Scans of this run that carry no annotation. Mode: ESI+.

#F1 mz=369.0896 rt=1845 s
202.063;1,203.070;4,306.100;1,327.233;1,333.113;4,334.121;14,335.125;3,353.042;2
369.091;100

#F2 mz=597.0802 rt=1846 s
446.019;5,565.056;100,566.059;36,567.054;44,568.057;14,569.053;4

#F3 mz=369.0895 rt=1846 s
203.071;3,327.234;1,333.115;4,334.122;17,335.124;3,353.043;1,369.090;100

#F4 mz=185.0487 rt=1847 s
116.972;11,117.979;12,118.967;8,119.975;6,126.967;6,127.976;10,132.958;6,166.051;8
167.061;100,168.066;27,183.091;5,185.050;29

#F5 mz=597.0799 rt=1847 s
446.020;6,565.056;100,566.059;38,567.054;45,568.056;14

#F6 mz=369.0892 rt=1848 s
202.064;1,203.071;3,327.232;1,333.114;4,334.121;13,335.124;3,353.041;3,369.090;100

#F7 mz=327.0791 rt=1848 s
71.086;5,83.084;5,95.087;5,97.102;6,120.044;5,128.053;13,166.987;7,167.995;8
172.042;9,178.033;6,180.049;6,186.221;5,190.033;100,191.039;6,192.028;8,222.022;4
233.900;6,242.284;5,245.227;4,307.055;27,308.057;8,309.069;13,310.073;5,312.230;5
325.273;46

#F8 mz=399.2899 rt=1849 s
190.033;4,202.064;23,203.072;100,204.075;8,205.067;5,399.291;33

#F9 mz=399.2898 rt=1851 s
202.064;26,203.072;100,204.075;8,399.291;40

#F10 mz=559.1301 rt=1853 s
73.047;3,207.033;2,209.030;2,223.064;7,224.064;4,225.044;3,225.060;7,226.063;2
227.041;2,268.000;2,268.998;3,281.053;2,283.049;3,285.010;4,286.010;4,287.008;6
288.008;2,299.062;4,300.063;3,301.060;5,302.060;2,355.072;3,356.071;5,357.068;14
358.069;7,359.066;3,389.216;5,559.132;100

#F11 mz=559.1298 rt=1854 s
73.047;4,207.033;2,223.064;7,224.065;4,225.043;2,225.062;5,226.044;2,227.039;2
267.000;2,268.997;3,281.050;2,282.052;1,283.049;3,285.010;4,286.011;3,287.008;6
288.007;2,299.062;4,300.063;3,301.060;5,302.061;2,355.070;4,356.072;5,357.069;12
358.069;7,359.067;3,389.216;3,559.132;100

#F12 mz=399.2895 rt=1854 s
202.064;21,203.072;100,204.075;9,205.068;5,399.291;40

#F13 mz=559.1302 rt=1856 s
73.047;5,209.031;2,223.064;7,224.066;4,225.044;2,225.062;6,227.040;2,266.999;2
268.000;1,268.998;3,281.053;2,282.053;1,283.050;2,285.010;3,286.011;3,287.008;5
288.008;2,299.062;2,300.063;2,301.060;6,302.060;1,355.070;4,356.072;5,357.068;12
358.069;6,359.065;3,389.216;3,559.132;100

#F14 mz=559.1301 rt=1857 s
73.047;3,117.031;2,207.032;1,223.064;6,224.065;4,225.044;2,225.062;5,226.062;2
227.041;2,267.000;2,268.997;3,281.052;1,283.049;2,285.010;5,286.011;3,287.009;5
299.062;4,300.063;3,301.060;4,301.213;2,302.061;1,355.071;3,356.072;6,357.069;12
358.070;6,359.065;2,389.216;5,559.132;100

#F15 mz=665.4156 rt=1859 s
86.097;85,283.263;6,312.290;27,313.292;9,320.296;6,338.306;100,339.309;25,340.286;8
366.301;28,367.304;6,662.489;4

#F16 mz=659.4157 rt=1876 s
86.097;52,294.280;6,312.291;100,313.294;22,340.286;26,341.289;8

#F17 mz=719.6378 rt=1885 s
291.237;100,292.240;19,293.234;6,333.284;86,334.286;27,335.284;5,387.366;24,388.369;6

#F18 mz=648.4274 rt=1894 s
86.097;100,87.100;6,201.125;6,227.176;4,312.290;82,313.294;19,314.209;7,318.204;4
326.172;10,340.285;31,341.288;5,552.366;5

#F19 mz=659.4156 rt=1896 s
86.097;74,87.100;8,294.280;8,312.291;100,313.294;21,314.296;4,340.285;25,341.288;6

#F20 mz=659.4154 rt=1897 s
86.097;60,312.291;100,313.294;24,340.286;30,341.290;6

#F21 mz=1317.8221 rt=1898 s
215.145;1,279.128;1,342.296;1,586.382;1,615.401;1,624.406;1,631.408;2,632.403;1
633.406;2,665.457;3,666.455;1,696.426;1,744.480;1,745.470;1,746.431;1,778.538;1
827.525;1,829.525;1,956.562;3,979.660;1,980.647;1,1164.749;1,1278.834;1,1295.831;2
1296.833;2,1296.858;2,1297.839;3,1317.826;100

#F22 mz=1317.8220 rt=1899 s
595.384;1,631.401;2,632.408;1,665.450;1,796.544;1,827.535;1,828.516;1,829.550;1
850.509;1,883.579;1,956.559;1,957.573;1,960.578;1,979.652;1,1111.737;1,1295.844;2
1296.842;2,1297.847;2,1298.842;1,1317.828;100

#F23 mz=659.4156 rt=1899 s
86.097;46,294.279;6,312.290;100,313.294;21,340.285;25,341.289;5

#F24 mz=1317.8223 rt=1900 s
552.367;1,631.407;1,632.406;1,665.448;1,666.452;1,745.485;1,796.550;1,827.529;2
828.527;1,829.540;1,956.564;1,956.573;1,957.570;1,958.576;1,1109.732;1,1295.845;2
1296.843;2,1297.855;2,1317.828;100

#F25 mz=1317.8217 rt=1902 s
631.401;1,632.406;1,665.448;1,666.448;1,667.399;1,744.483;1,827.520;1,828.530;1
829.532;1,849.503;1,956.567;1,957.573;1,958.574;1,1278.841;1,1295.846;2,1296.850;2
1297.852;1,1298.844;1,1298.862;1,1317.827;100

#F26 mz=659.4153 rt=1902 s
86.097;58,294.280;5,312.290;100,313.294;22,340.285;27,341.289;7

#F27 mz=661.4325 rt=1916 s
86.097;100,87.100;6,201.123;6,294.281;4,312.290;72,313.294;13,314.208;4,326.170;5
338.306;50,339.309;11,340.285;19,341.289;6,366.301;22,367.303;5,578.382;6

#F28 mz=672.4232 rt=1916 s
86.097;73,320.297;5,338.306;100,339.309;26,340.323;9,366.301;28,367.304;7

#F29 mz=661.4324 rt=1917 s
86.096;100,87.100;5,201.124;6,312.290;47,313.294;12,314.207;6,326.171;5,338.306;59
339.310;15,340.286;13,340.320;4,366.301;26,367.304;7,578.380;6

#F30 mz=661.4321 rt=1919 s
86.097;100,87.100;6,201.124;5,312.290;25,313.294;4,314.209;5,326.171;6,338.306;67
339.310;13,340.285;7,366.301;25,367.304;8,578.381;7

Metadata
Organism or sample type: Pseudomonas protegens
MS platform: maXis
Preparation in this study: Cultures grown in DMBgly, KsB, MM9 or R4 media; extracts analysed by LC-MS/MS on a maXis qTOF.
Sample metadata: medium: DMBgly; strain: Pf5
Data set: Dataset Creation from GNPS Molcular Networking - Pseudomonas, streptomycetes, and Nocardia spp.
